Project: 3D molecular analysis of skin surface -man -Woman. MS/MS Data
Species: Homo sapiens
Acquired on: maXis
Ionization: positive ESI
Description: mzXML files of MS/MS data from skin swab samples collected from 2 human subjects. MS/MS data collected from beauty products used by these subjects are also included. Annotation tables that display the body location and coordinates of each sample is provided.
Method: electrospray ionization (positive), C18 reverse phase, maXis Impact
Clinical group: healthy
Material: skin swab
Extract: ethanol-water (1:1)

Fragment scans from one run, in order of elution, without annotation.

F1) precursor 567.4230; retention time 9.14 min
130.098 212
185.893 203
217.064 135
255.067 195
312.294 169
314.758 182
328.256 195
371.076 140
385.009 135
389.194 161
391.219 182
395.232 279
411.362 144
429.000 212
503.862 186
505.467 169
510.338 140
527.537 152
533.307 229
535.907 135
558.399 190
564.260 131
564.447 178
564.643 127
565.021 245
565.345 300
565.419 169
567.418 999

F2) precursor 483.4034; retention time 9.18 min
149.015 28
174.961 28
209.039 25
224.960 38
260.242 32
261.126 24
262.888 13
265.969 32
313.019 17
314.998 33
346.965 32
350.183 29
361.111 31
363.414 32
380.035 13
411.435 30
424.929 28
441.318 32
463.744 26
480.831 48
481.001 27
481.265 59
481.346 32
481.386 13
481.551 28
481.757 40
483.402 999

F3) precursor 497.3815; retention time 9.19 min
94.052 22
148.937 21
166.092 22
226.953 34
231.902 20
245.008 19
275.900 19
287.075 18
289.349 22
294.944 21
336.883 19
359.034 23
360.216 21
381.355 33
384.857 24
386.365 19
429.318 22
451.154 27
451.370 45
455.302 21
461.373 19
473.974 22
474.568 24
494.354 36
494.848 19
495.202 22
495.402 32
497.381 999

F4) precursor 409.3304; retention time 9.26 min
135.005 32
193.796 40
200.076 23
221.837 27
244.777 22
267.093 19
270.975 39
271.312 26
272.990 23
273.924 15
277.772 19
286.954 31
296.012 19
302.938 19
328.112 38
335.868 21
353.390 21
367.192 28
367.367 32
389.883 21
406.778 25
407.208 15
407.340 54
409.330 999

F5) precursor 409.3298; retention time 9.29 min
105.069 90
135.003 124
136.004 54
146.909 77
164.024 77
187.040 68
266.248 68
270.981 178
284.008 101
296.896 43
313.756 88
328.361 83
341.012 68
341.203 90
343.110 124
364.159 72
367.203 86
371.161 77
372.028 99
387.795 88
403.733 41
406.276 86
407.103 74
407.194 101
407.235 41
409.326 999

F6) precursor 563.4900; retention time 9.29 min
109.959 139
111.116 248
113.135 118
114.134 141
117.092 175
127.148 233
149.001 115
197.225 358
207.067 125
220.086 125
233.174 324
234.175 131
255.272 999
256.264 125
274.342 217
291.213 118
313.312 515
361.059 118
362.941 214
371.349 160
389.352 160
429.386 136
447.393 141
538.676 149
549.062 170
560.287 191
561.336 217
563.485 277

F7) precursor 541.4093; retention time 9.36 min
257.109 627
270.978 407
271.158 302
276.916 383
296.999 395
315.214 372
319.084 500
338.969 523
360.201 569
378.322 360
405.883 337
426.231 476
431.320 407
451.396 349
458.949 546
482.701 383
522.472 302
534.532 337
538.246 465
538.931 314
539.064 186
539.378 395
541.411 999

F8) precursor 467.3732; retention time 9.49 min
135.003 30
170.881 22
172.859 19
226.962 44
246.917 23
247.957 24
270.976 26
285.035 22
303.786 18
324.696 27
333.094 26
359.033 30
373.718 19
374.753 27
377.973 32
382.257 22
398.062 18
399.262 26
400.010 20
404.232 30
419.095 27
425.289 28
446.482 20
450.414 38
464.142 20
464.558 20
465.364 21
467.371 999

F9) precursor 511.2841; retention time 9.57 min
105.069 168
125.962 128
142.937 999
144.931 104
175.146 91
203.991 158
208.219 61
208.923 131
223.078 198
233.909 104
247.018 94
269.312 146
271.256 110
303.148 113
315.008 131
333.945 100
343.135 152
360.673 64
375.023 107
426.193 104
443.141 125
443.301 100
469.323 168
504.604 67
508.321 119
509.205 119
509.412 107
511.289 475

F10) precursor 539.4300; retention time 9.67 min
135.003 154
210.041 222
216.920 141
226.946 141
238.254 132
250.259 141
264.261 188
265.990 166
268.852 226
270.968 209
271.013 137
271.997 141
315.001 141
315.238 145
353.306 132
359.653 192
365.245 154
406.954 260
412.169 132
450.862 158
474.928 141
522.478 154
523.481 201
536.610 290
537.248 158
537.310 303
537.382 282
539.428 999

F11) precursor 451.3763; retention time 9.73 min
134.025 94
135.007 96
229.029 60
247.021 91
296.910 53
314.021 88
315.010 81
315.200 84
316.023 60
369.304 50
372.154 79
381.298 153
383.157 50
384.799 55
385.205 76
430.886 50
438.358 62
446.239 33
449.077 48
449.199 39
449.280 51
451.374 999

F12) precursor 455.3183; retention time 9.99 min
155.970 61
231.079 106
267.161 77
273.052 77
313.196 93
375.105 91
389.168 73
410.926 81
414.991 61
418.672 55
425.705 83
452.258 102
452.368 55
452.531 59
453.190 95
453.219 79
453.270 91
453.308 57
453.535 57
455.316 999

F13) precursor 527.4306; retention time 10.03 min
144.828 55
166.090 73
175.143 58
199.117 82
226.964 72
270.974 61
285.200 58
309.985 65
317.390 59
458.935 61
460.292 73
467.437 69
470.544 67
482.368 100
494.760 67
502.322 43
503.165 38
506.985 46
507.425 59
512.025 82
516.294 91
524.151 50
524.260 67
524.352 47
525.288 81
525.347 72
525.395 46
527.427 999

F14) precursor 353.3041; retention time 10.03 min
135.008 67
160.130 62
171.116 74
216.918 55
218.172 46
333.763 55
338.356 77
340.185 70
349.732 49
351.221 50
351.283 59
351.331 50
351.655 38
353.302 999

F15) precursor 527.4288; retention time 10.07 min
183.806 23
392.946 250
420.878 182
469.307 145
524.671 86
525.277 186
525.342 104
527.425 999

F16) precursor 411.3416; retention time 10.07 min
137.007 180
150.894 25
206.992 168
226.854 126
297.915 231
298.042 206
322.270 46
369.365 180
376.683 180
394.355 164
409.242 285
409.323 210
411.344 999

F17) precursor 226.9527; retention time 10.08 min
103.108 999
145.077 568
158.959 637
176.108 517
183.082 465
185.105 723
225.143 671

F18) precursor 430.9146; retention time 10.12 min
135.045 139
158.967 139
161.005 173
204.025 105
226.821 40
226.953 999
226.998 111
227.952 237
228.963 142
296.303 133
343.169 92
362.929 86
387.262 86
429.158 126
429.239 111
429.317 194

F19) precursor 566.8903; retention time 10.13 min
78.874 217
158.965 283
200.984 253
203.809 199
209.105 259
226.952 505
245.191 199
292.152 235
294.929 235
338.968 229
362.923 999
381.293 229
410.237 259
429.050 301
430.915 470
446.878 217
497.379 223
510.068 211
521.512 379
522.312 235
544.047 265
547.585 313
563.415 295
564.418 530
564.719 283
564.938 301
565.079 235
565.320 235
